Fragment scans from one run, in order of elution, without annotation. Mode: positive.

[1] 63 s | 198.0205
+++ above 30% of base peak: m/z 87.947 / 120.967 / 122.963 / 129.978 / 138.970 / 152.976 / 156.985 / 162.938 / 173.989 / 174.996

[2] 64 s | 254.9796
+++ above 30% of base peak: m/z 134.954 / 169.969 / 172.938 / 198.950 / 201.963 / 216.969 / 217.976 / 218.957 / 234.976 / 239.960

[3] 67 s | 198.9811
+++ above 30% of base peak: m/z 138.983 / 156.980 / 174.994
++ 10-30%: m/z 116.947 / 120.963 / 123.096 / 135.088 / 137.983 / 150.995 / 177.005

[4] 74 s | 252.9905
+++ above 30% of base peak: m/z 184.087 / 198.987 / 234.978 / 236.974
++ 10-30%: m/z 129.081 / 164.936 / 165.925 / 177.162 / 185.963 / 216.963

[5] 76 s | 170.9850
+++ above 30% of base peak: m/z 116.944 / 124.989
++ 10-30%: m/z 124.023 / 134.953 / 134.957 / 152.968
+ below 10%: m/z 89.971

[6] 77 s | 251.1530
+++ above 30% of base peak: m/z 97.010 / 175.006 / 187.030 / 201.073 / 216.966 / 234.974
++ 10-30%: m/z 107.078 / 190.984 / 198.948 / 216.946

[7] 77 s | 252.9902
+++ above 30% of base peak: m/z 142.982 / 185.004 / 198.952 / 200.959 / 216.968 / 234.973
++ 10-30%: m/z 122.122 / 156.994 / 217.953 / 235.999

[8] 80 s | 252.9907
+++ above 30% of base peak: m/z 158.119 / 179.938 / 180.937 / 183.933 / 198.955 / 234.972 / 250.895
++ 10-30%: m/z 131.099 / 216.968 / 235.980

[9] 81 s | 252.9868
+++ above 30% of base peak: m/z 167.938 / 175.006 / 198.951 / 199.949 / 203.934 / 205.087 / 234.978 / 248.972
++ 10-30%: m/z 120.967 / 168.995

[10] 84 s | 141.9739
+++ above 30% of base peak: m/z 136.533

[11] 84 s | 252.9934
+++ above 30% of base peak: m/z 96.065 / 98.986 / 116.943 / 134.955 / 141.054 / 198.951 / 201.966 / 216.963 / 233.939 / 234.978

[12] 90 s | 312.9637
+++ above 30% of base peak: m/z 116.088 / 123.125 / 191.941 / 213.108 / 221.947 / 234.982 / 242.926 / 255.939 / 276.941 / 295.923

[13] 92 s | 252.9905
+++ above 30% of base peak: m/z 143.070 / 164.939 / 174.967 / 193.052 / 195.908 / 197.972 / 198.952 / 216.964 / 234.974 / 236.968

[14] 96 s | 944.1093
+++ above 30% of base peak: m/z 944.105
++ 10-30%: m/z 75.066 / 135.071 / 253.201 / 490.813 / 622.412 / 702.789 / 866.702 / 914.834 / 941.760

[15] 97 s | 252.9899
+++ above 30% of base peak: m/z 198.951 / 216.961 / 217.959 / 234.977
++ 10-30%: m/z 123.091 / 126.048 / 148.960 / 175.001 / 193.927 / 236.966

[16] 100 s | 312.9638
+++ above 30% of base peak: m/z 123.094 / 180.111 / 194.937 / 216.164 / 250.967 / 256.914 / 260.947 / 264.949 / 273.935 / 289.937

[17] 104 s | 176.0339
+++ above 30% of base peak: m/z 120.965 / 133.992 / 138.972
++ 10-30%: m/z 96.955 / 113.991 / 122.961 / 137.105 / 149.970 / 156.982 / 158.974

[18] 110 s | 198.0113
+++ above 30% of base peak: m/z 138.967 / 155.004 / 158.990 / 174.996
++ 10-30%: m/z 63.064 / 109.108 / 123.972 / 134.956 / 139.968 / 175.995

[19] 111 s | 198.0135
+++ above 30% of base peak: m/z 120.966 / 134.958 / 138.968 / 156.979 / 170.988 / 174.988
++ 10-30%: m/z 110.021 / 121.974 / 166.972 / 193.010

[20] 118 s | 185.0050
+++ above 30% of base peak: m/z 116.964 / 116.986 / 122.062 / 124.989 / 128.976 / 129.985 / 133.993 / 147.047 / 148.978 / 174.986

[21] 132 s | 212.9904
+++ above 30% of base peak: m/z 104.969 / 116.945 / 120.967 / 140.995 / 143.077 / 153.987 / 156.987 / 174.996 / 194.934 / 195.933

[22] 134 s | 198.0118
+++ above 30% of base peak: m/z 102.103 / 116.949 / 116.994 / 120.965 / 122.961 / 138.967 / 140.983 / 156.980 / 158.991 / 174.994

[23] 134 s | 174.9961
+++ above 30% of base peak: m/z 96.129 / 120.965 / 122.963 / 133.945 / 138.037 / 138.969 / 138.993 / 139.966 / 156.979 / 158.002

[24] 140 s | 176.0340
+++ above 30% of base peak: m/z 138.968 / 140.972 / 156.979
++ 10-30%: m/z 88.992 / 99.994 / 122.958 / 127.955 / 141.006 / 150.969 / 168.946

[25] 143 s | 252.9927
+++ above 30% of base peak: m/z 72.080 / 122.067 / 123.091 / 143.971 / 150.981 / 170.985 / 175.027 / 198.948 / 216.961 / 234.980

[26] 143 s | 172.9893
+++ above 30% of base peak: m/z 88.965 / 96.982 / 97.969 / 116.992 / 134.954 / 136.954 / 138.969 / 139.969 / 149.948 / 166.975

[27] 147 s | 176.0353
+++ above 30% of base peak: m/z 51.898 / 115.984 / 116.947 / 116.991 / 138.969 / 140.961 / 153.987 / 156.983 / 157.975 / 158.992

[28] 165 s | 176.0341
+++ above 30% of base peak: m/z 88.962 / 97.967 / 106.977 / 120.971 / 122.959 / 133.996 / 138.966 / 139.969 / 156.984 / 158.981

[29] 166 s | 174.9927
+++ above 30% of base peak: m/z 88.962 / 116.945 / 122.962 / 128.977 / 156.979 / 157.977 / 174.990
++ 10-30%: m/z 120.966 / 140.968 / 148.029

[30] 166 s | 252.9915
+++ above 30% of base peak: m/z 52.926 / 63.994 / 198.951 / 199.954 / 216.965 / 234.975
++ 10-30%: m/z 120.970 / 161.977 / 175.006 / 235.971

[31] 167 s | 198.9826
+++ above 30% of base peak: m/z 75.977 / 104.898 / 105.969 / 116.944 / 122.963 / 138.969 / 156.983 / 164.990 / 169.096 / 174.993

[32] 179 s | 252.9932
+++ above 30% of base peak: m/z 164.947 / 180.944 / 182.960 / 194.903 / 194.948 / 198.957 / 204.981 / 216.962 / 232.978 / 234.980

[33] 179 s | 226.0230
+++ above 30% of base peak: m/z 104.973 / 116.984 / 120.970 / 126.984 / 138.979 / 156.994 / 173.926 / 184.994 / 212.957
++ 10-30%: m/z 105.044

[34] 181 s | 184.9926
+++ above 30% of base peak: m/z 88.958 / 106.979 / 115.982 / 116.986 / 120.965 / 122.959 / 124.991 / 130.972 / 133.993 / 138.977

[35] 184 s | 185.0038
+++ above 30% of base peak: m/z 97.967 / 99.967 / 101.965 / 105.962 / 107.974 / 114.970 / 115.975 / 118.983 / 124.987 / 138.979

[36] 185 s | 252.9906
+++ above 30% of base peak: m/z 156.992 / 165.960 / 198.952 / 201.963 / 216.966 / 218.958 / 234.980 / 252.988
++ 10-30%: m/z 170.060 / 177.064

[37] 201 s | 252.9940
+++ above 30% of base peak: m/z 119.064 / 134.960 / 138.982 / 177.928 / 183.935 / 194.948 / 196.000 / 198.954 / 216.962 / 234.979

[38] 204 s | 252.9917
+++ above 30% of base peak: m/z 130.105 / 138.983 / 152.959 / 183.939 / 198.955 / 205.946 / 216.968 / 234.973 / 236.978 / 252.994

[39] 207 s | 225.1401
+++ above 30% of base peak: m/z 104.922 / 116.945 / 138.979 / 143.983 / 156.951 / 166.885 / 176.947 / 183.968 / 184.991 / 189.945

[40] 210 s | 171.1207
+++ above 30% of base peak: m/z 90.989 / 110.073 / 116.946 / 119.910 / 132.949 / 134.955

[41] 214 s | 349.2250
+++ above 30% of base peak: m/z 349.223
++ 10-30%: m/z 109.077 / 120.061 / 127.105 / 133.080 / 213.957 / 240.935 / 243.960 / 259.957 / 301.233

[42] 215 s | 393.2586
+++ above 30% of base peak: m/z 126.140 / 149.036 / 253.902 / 261.928 / 269.883 / 303.178 / 305.926 / 337.051 / 345.412 / 393.261

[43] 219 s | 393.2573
+++ above 30% of base peak: m/z 393.258
++ 10-30%: m/z 149.040
+ below 10%: m/z 111.069 / 167.055 / 192.027 / 207.061 / 221.014 / 236.957 / 300.098 / 359.220

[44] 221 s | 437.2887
+++ above 30% of base peak: m/z 437.289
++ 10-30%: m/z 131.092 / 218.082 / 237.125 / 275.124 / 317.919 / 327.178 / 389.869 / 392.392 / 415.103

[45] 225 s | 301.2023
+++ above 30% of base peak: m/z 115.095 / 132.076 / 142.963 / 161.124 / 186.945 / 188.114 / 189.120 / 196.923 / 198.146 / 237.908

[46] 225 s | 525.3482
+++ above 30% of base peak: m/z 301.199 / 370.155 / 385.948 / 525.353
++ 10-30%: m/z 179.071 / 284.167 / 321.882 / 365.110 / 413.308 / 462.462

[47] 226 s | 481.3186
+++ above 30% of base peak: m/z 481.322
++ 10-30%: m/z 110.092 / 189.106 / 193.027 / 252.154 / 257.166 / 330.972 / 349.162 / 362.138 / 381.935

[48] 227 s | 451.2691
+++ above 30% of base peak: m/z 451.272
++ 10-30%: m/z 159.107 / 186.113 / 211.166 / 221.126 / 263.125 / 267.140 / 360.931 / 395.901 / 414.932

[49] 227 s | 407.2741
+++ above 30% of base peak: m/z 407.279
++ 10-30%: m/z 157.125 / 162.116 / 201.141 / 247.013 / 252.891 / 330.915 / 351.957 / 352.929 / 405.214

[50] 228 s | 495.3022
+++ above 30% of base peak: m/z 147.098 / 153.180 / 183.167 / 187.168 / 204.150 / 213.117 / 319.170 / 356.002 / 361.918 / 493.284

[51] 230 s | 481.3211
+++ above 30% of base peak: m/z 481.319
++ 10-30%: m/z 238.076 / 287.097 / 322.657 / 336.927 / 377.885 / 378.961 / 383.200 / 392.171 / 466.366

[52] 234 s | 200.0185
+++ above 30% of base peak: m/z 101.961 / 107.006 / 116.990 / 120.965 / 121.970 / 122.963 / 133.968 / 138.982 / 139.970 / 140.975

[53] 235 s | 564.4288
+++ above 30% of base peak: m/z 89.067 / 117.109 / 133.102 / 134.106 / 177.138 / 186.107 / 247.097 / 316.884 / 338.851 / 519.237

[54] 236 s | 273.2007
+++ above 30% of base peak: m/z 185.141 / 186.157 / 191.961 / 196.937 / 213.963 / 234.981 / 243.084 / 246.963 / 256.140 / 273.201

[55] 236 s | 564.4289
+++ above 30% of base peak: m/z 120.093 / 131.088 / 133.099 / 143.063 / 173.117 / 188.177 / 312.242 / 442.228 / 442.538 / 498.983

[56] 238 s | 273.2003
+++ above 30% of base peak: m/z 137.040 / 171.048 / 185.141 / 192.960 / 198.150 / 216.975 / 234.977 / 273.200
++ 10-30%: m/z 129.002 / 212.139

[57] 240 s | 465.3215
+++ above 30% of base peak: m/z 465.326
++ 10-30%: m/z 241.235 / 301.150 / 329.172 / 340.884 / 359.144 / 374.179 / 375.443 / 446.937 / 462.257

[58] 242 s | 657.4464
+++ above 30% of base peak: m/z 657.446
++ 10-30%: m/z 230.222 / 330.205 / 441.245 / 459.936 / 551.597 / 561.798 / 590.877 / 610.330 / 641.647

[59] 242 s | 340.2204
+++ above 30% of base peak: m/z 66.909 / 188.092 / 227.137 / 282.917 / 284.963 / 310.917 / 315.709 / 321.161 / 337.716 / 340.220

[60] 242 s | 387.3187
+++ above 30% of base peak: m/z 178.142 / 205.155
++ 10-30%: m/z 104.061 / 123.003 / 167.101 / 206.158 / 223.167 / 254.931 / 297.143 / 346.949

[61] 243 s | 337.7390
+++ above 30% of base peak: m/z 106.081 / 111.017 / 181.062 / 212.940 / 224.156 / 241.093 / 266.929 / 302.998 / 318.971 / 320.932

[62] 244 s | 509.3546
+++ above 30% of base peak: m/z 509.358
++ 10-30%: m/z 122.073 / 133.984 / 226.984 / 227.215 / 306.946 / 336.960 / 349.117 / 423.191 / 431.342

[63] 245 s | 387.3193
+++ above 30% of base peak: m/z 178.140 / 205.155
++ 10-30%: m/z 111.054 / 117.980 / 120.098 / 122.080 / 205.127 / 206.160 / 228.131 / 259.114

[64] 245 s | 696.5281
+++ above 30% of base peak: m/z 133.103 / 219.165 / 267.212 / 293.214 / 433.266
++ 10-30%: m/z 265.192 / 389.264 / 416.308 / 459.343 / 637.956

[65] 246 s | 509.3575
+++ above 30% of base peak: m/z 164.125 / 192.102 / 227.203 / 275.045 / 279.955 / 296.183 / 403.433 / 412.928 / 507.331 / 509.360

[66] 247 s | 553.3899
+++ above 30% of base peak: m/z 374.137 / 447.808 / 484.375 / 553.391
++ 10-30%: m/z 166.037 / 337.962 / 358.221 / 419.922 / 426.432 / 551.376

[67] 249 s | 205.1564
+++ above 30% of base peak: m/z 100.965 / 104.076 / 138.980 / 143.084 / 147.951 / 151.096 / 155.934 / 156.993 / 158.981 / 174.970

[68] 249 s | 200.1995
+++ above 30% of base peak: m/z 116.990 / 117.952 / 120.969 / 122.966 / 128.054 / 133.004 / 134.960 / 142.100 / 145.106 / 174.990

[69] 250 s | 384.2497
+++ above 30% of base peak: m/z 205.156
++ 10-30%: m/z 156.156 / 178.141 / 183.170
+ below 10%: m/z 78.102 / 102.076 / 196.157 / 206.158 / 298.153 / 384.254

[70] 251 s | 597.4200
+++ above 30% of base peak: m/z 597.416
++ 10-30%: m/z 229.140 / 255.159 / 356.193 / 371.274 / 430.924 / 498.512 / 506.826 / 543.554 / 548.214

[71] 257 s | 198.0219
+++ above 30% of base peak: m/z 122.961 / 136.966 / 138.969 / 139.973 / 148.972 / 157.012 / 157.987 / 158.987 / 175.988 / 195.020

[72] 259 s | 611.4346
+++ above 30% of base peak: m/z 611.434
++ 10-30%: m/z 135.071 / 196.086 / 314.200 / 325.204 / 390.883 / 473.221 / 506.727 / 507.444 / 609.373

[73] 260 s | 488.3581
+++ above 30% of base peak: m/z 305.021 / 488.359
++ 10-30%: m/z 133.103 / 158.092 / 188.092 / 205.127 / 325.215 / 391.970 / 411.735 / 427.876

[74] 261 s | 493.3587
+++ above 30% of base peak: m/z 227.146 / 239.116 / 316.909 / 322.199 / 327.995 / 358.179 / 427.280 / 477.278 / 491.337 / 493.362

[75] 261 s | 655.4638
+++ above 30% of base peak: m/z 97.041 / 123.133 / 169.155 / 211.180 / 223.141 / 403.206 / 423.273 / 428.886 / 433.896 / 655.469

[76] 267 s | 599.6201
+++ above 30% of base peak: m/z 599.628
++ 10-30%: m/z 122.080 / 166.099 / 178.141 / 271.124 / 435.469 / 452.246 / 484.484 / 533.222 / 596.395

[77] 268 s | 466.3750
+++ above 30% of base peak: m/z 177.138 / 199.167 / 227.172 / 280.229 / 283.081 / 319.273 / 320.277 / 337.293 / 412.335 / 413.340

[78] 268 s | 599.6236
+++ above 30% of base peak: m/z 599.627
++ 10-30%: m/z 140.159 / 144.091 / 183.095 / 206.160 / 265.199 / 300.318 / 335.248 / 445.129 / 460.478

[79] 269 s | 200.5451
+++ above 30% of base peak: m/z 101.963 / 107.005 / 122.051 / 123.133 / 146.975 / 156.044 / 158.990 / 174.809 / 174.938 / 178.088

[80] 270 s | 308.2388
+++ above 30% of base peak: m/z 121.116 / 134.113 / 161.109 / 210.152 / 228.970 / 249.139 / 251.049 / 263.965 / 280.125 / 301.202

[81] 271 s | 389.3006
+++ above 30% of base peak: m/z 389.298
++ 10-30%: m/z 116.088 / 144.079 / 148.827 / 183.138 / 207.073 / 276.129 / 282.897 / 299.922 / 323.895

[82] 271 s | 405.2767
+++ above 30% of base peak: m/z 135.069 / 183.138 / 228.871 / 249.113 / 262.160 / 296.327 / 299.949 / 304.948 / 349.910 / 380.909

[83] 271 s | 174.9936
+++ above 30% of base peak: m/z 116.988 / 120.957 / 127.908 / 133.940 / 140.961 / 142.032 / 145.051 / 156.983 / 157.987 / 174.993

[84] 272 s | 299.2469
+++ above 30% of base peak: m/z 123.136 / 185.144 / 198.152 / 212.163 / 217.072 / 235.193 / 261.198 / 267.196 / 270.891 / 299.245

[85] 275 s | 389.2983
+++ above 30% of base peak: m/z 387.276 / 389.304
++ 10-30%: m/z 149.045 / 225.137 / 250.151 / 253.065 / 263.971 / 279.193 / 310.916 / 320.950

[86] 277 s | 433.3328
+++ above 30% of base peak: m/z 193.110 / 218.120 / 260.950 / 281.931 / 311.950 / 332.710 / 356.663 / 365.255 / 430.924 / 433.327

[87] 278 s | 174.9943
+++ above 30% of base peak: m/z 110.926 / 120.966 / 122.115 / 133.085 / 136.996 / 141.058 / 153.062 / 156.980 / 163.982 / 174.992

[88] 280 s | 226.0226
+++ above 30% of base peak: m/z 95.096 / 104.970 / 107.094 / 114.976 / 118.095 / 137.033 / 138.978 / 156.995 / 158.989 / 184.996

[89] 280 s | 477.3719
+++ above 30% of base peak: m/z 477.368
++ 10-30%: m/z 131.115 / 132.042 / 191.999 / 308.927 / 349.047 / 351.423 / 362.043 / 384.452 / 425.898

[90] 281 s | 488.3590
+++ above 30% of base peak: m/z 488.362
++ 10-30%: m/z 133.105 / 159.140 / 355.003 / 364.076 / 392.882 / 413.310 / 427.391 / 448.887 / 470.341

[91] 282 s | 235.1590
+++ above 30% of base peak: m/z 97.006 / 109.077 / 120.973 / 131.964 / 134.956 / 136.945 / 168.951 / 191.019 / 200.952 / 216.958

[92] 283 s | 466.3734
+++ above 30% of base peak: m/z 158.101 / 183.140 / 209.158 / 213.188 / 214.190 / 227.172 / 319.280 / 337.296 / 412.335 / 413.335

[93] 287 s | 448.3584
+++ above 30% of base peak: m/z 179.197 / 191.016 / 202.150 / 238.175 / 245.193 / 249.189 / 250.198 / 282.937 / 330.082 / 331.150

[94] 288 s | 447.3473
+++ above 30% of base peak: m/z 447.348
++ 10-30%: m/z 119.118 / 247.962 / 319.284
+ below 10%: m/z 200.056 / 205.190 / 233.109 / 288.918 / 358.926 / 403.366

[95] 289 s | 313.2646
+++ above 30% of base peak: m/z 185.143 / 268.236 / 269.233 / 296.241 / 313.266
++ 10-30%: m/z 130.969 / 158.954 / 184.132 / 250.911 / 265.306

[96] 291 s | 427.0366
+++ above 30% of base peak: m/z 425.038 / 427.036
++ 10-30%: m/z 355.961
+ below 10%: m/z 147.137 / 229.121 / 243.068 / 351.964 / 352.962 / 353.962 / 411.021

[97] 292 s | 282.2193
+++ above 30% of base peak: m/z 184.135 / 185.135
++ 10-30%: m/z 95.100 / 123.992 / 153.045 / 196.140 / 200.977 / 211.160 / 217.160 / 259.945

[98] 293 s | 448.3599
+++ above 30% of base peak: m/z 161.150 / 163.093 / 165.115 / 211.178 / 228.176 / 278.934 / 303.164 / 349.210 / 445.332 / 446.339

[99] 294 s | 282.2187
+++ above 30% of base peak: m/z 184.135
++ 10-30%: m/z 116.075 / 120.970 / 138.081 / 149.038 / 171.134 / 185.135 / 192.933 / 199.004 / 211.105

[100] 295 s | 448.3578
+++ above 30% of base peak: m/z 256.203 / 331.280 / 332.996 / 355.258 / 370.899 / 379.880 / 406.273 / 445.348 / 446.336 / 448.357

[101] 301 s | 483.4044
+++ above 30% of base peak: m/z 147.095 / 300.184 / 313.844 / 319.287 / 331.110 / 337.297 / 379.120 / 392.905 / 412.332 / 420.702

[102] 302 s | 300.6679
+++ above 30% of base peak: m/z 123.096 / 147.105 / 189.065 / 191.112 / 207.944 / 213.094 / 235.151 / 243.941 / 248.213 / 253.167

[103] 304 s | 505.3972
+++ above 30% of base peak: m/z 505.397
+ below 10%: m/z 107.978 / 184.133 / 332.169 / 347.201 / 363.116 / 391.891 / 423.151 / 430.916 / 472.338

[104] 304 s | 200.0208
+++ above 30% of base peak: m/z 109.112 / 120.966 / 122.956 / 123.961 / 140.972 / 150.976 / 156.982 / 157.003 / 158.987 / 169.943

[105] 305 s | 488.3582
+++ above 30% of base peak: m/z 488.359
++ 10-30%: m/z 470.341
+ below 10%: m/z 150.111 / 159.135 / 322.886 / 334.904 / 360.209 / 391.253 / 413.317 / 471.325

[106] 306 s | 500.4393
+++ above 30% of base peak: m/z 117.102 / 133.124 / 183.046 / 203.048 / 271.180 / 285.158 / 334.895 / 335.387 / 356.152 / 486.315

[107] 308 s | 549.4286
+++ above 30% of base peak: m/z 549.425
++ 10-30%: m/z 119.075 / 145.115 / 147.114 / 219.109 / 250.202 / 330.679 / 391.722 / 427.140 / 460.324

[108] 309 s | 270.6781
+++ above 30% of base peak: m/z 107.096 / 114.000 / 196.100 / 206.144 / 210.129 / 227.218 / 229.283 / 231.171 / 235.154 / 253.165

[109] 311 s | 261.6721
+++ above 30% of base peak: m/z 97.004 / 107.099 / 109.112 / 152.976 / 156.111 / 186.116 / 193.093 / 200.975 / 206.143 / 253.170

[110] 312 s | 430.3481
+++ above 30% of base peak: m/z 173.151 / 184.114 / 199.187 / 209.153 / 213.190 / 227.169 / 228.177 / 319.280 / 337.291 / 430.342

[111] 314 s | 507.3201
+++ above 30% of base peak: m/z 175.143 / 201.124 / 207.147 / 209.111 / 308.986 / 340.862 / 350.659 / 371.382 / 392.483 / 481.291

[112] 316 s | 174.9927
+++ above 30% of base peak: m/z 138.967 / 174.991
++ 10-30%: m/z 97.973 / 107.061 / 122.966 / 129.079 / 134.951 / 138.983 / 145.046 / 173.056

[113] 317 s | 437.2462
+++ above 30% of base peak: m/z 135.104 / 171.058 / 254.137 / 268.952 / 280.075 / 281.957 / 332.397 / 333.178 / 361.320 / 437.247

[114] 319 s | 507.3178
+++ above 30% of base peak: m/z 507.320
++ 10-30%: m/z 171.095 / 173.152 / 234.085 / 252.205 / 280.942 / 317.987 / 377.189 / 391.225 / 409.235

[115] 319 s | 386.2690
+++ above 30% of base peak: m/z 110.882 / 119.101 / 145.041 / 183.084 / 195.118 / 201.107 / 205.150 / 219.122 / 252.948 / 310.966

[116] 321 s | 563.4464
+++ above 30% of base peak: m/z 563.446
+ below 10%: m/z 222.894 / 335.186 / 347.669 / 388.043 / 401.058 / 449.735 / 504.369 / 509.505 / 531.748

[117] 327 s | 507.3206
+++ above 30% of base peak: m/z 352.364 / 505.395 / 507.324
++ 10-30%: m/z 263.138 / 265.147 / 279.153 / 324.307 / 328.991 / 424.322 / 488.471

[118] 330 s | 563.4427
+++ above 30% of base peak: m/z 84.989 / 181.121 / 184.093 / 266.289 / 309.294 / 317.213 / 323.229 / 368.862 / 561.425 / 563.448

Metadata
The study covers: Acropora, Porites
Acquired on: maXis
Preparation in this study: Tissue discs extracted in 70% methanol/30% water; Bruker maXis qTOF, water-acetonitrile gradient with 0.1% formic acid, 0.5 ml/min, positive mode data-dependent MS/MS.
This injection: material: coral or algae tissue disc; transect sample: E; extract: 70% methanol; method: maXis qTOF positive mode; setting: Starbuck island
Data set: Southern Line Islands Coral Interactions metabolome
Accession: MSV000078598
